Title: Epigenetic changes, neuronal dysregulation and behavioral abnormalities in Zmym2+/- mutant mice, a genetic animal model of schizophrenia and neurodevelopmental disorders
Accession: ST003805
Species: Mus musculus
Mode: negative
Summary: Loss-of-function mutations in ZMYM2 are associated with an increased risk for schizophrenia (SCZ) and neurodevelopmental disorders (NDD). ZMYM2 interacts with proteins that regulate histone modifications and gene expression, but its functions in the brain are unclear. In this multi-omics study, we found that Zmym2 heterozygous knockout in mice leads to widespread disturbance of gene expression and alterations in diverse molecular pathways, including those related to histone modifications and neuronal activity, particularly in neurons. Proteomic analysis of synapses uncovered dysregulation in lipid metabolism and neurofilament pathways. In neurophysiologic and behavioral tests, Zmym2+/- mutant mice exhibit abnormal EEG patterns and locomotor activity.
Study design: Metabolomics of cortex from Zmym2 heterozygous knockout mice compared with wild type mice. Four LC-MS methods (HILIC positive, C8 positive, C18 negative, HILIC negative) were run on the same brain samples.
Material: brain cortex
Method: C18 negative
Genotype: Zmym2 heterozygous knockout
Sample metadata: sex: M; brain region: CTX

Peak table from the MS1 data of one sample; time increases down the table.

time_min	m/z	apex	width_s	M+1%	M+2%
0.82	599.016	1.4e6	3	-	-
0.82	337.853	6.9e5	4	-	-
0.82	322.826	5.6e5	2	-	-
0.82	608.999	4.0e5	2	-	-
0.83	293.999	1.3e6	2	-	-
0.83	434.864	5.0e5	2	-	-
0.83	330.870	4.2e5	3	-	-
0.83	330.574	3.1e5	2	-	-
0.84	238.891	7.6e5	2	-	-
0.84	405.044	6.7e5	3	-	-
0.84	350.072	4.3e5	3	-	-
0.84	585.075	3.9e5	2	-	-
0.84	159.894	3.7e5	2	-	-
0.84	226.996	9.4e5	2	-	-
0.84	124.988	8.7e5	3	-	-
0.84	174.012	7.9e5	3	-	-
0.84	428.846	5.4e5	3	-	-
0.84	140.012	5.3e5	3	-	-
0.84	523.057	5.0e5	2	-	-
0.84	160.892	3.2e5	2	-	-
0.84	420.021	1.0e6	3	-	-
0.84	216.919	6.8e5	4	-	-
0.84	336.887	5.4e5	3	-	-
0.84	162.893	5.4e5	3	-	-
0.84	342.067	3.2e5	1	-	-
0.85	274.104	3.0e6	2	-	-
0.85	322.044	2.3e6	2	14	-
0.85	324.057	2.2e6	2	-	-
0.85	251.989	1.8e6	2	-	-
0.85	254.015	1.6e6	2	-	-
0.85	404.054	1.6e6	2	-	-
0.85	327.056	1.0e6	1	-	-
0.85	233.006	1.0e6	3	-	-
0.85	287.049	9.8e5	1	-	-
0.85	373.054	9.7e5	2	-	-
0.85	633.125	8.2e5	2	-	-
0.85	254.034	7.6e5	2	-	-
0.85	392.059	6.9e5	3	-	-
0.85	404.130	6.6e5	2	-	-
0.85	144.002	4.8e5	2	-	-
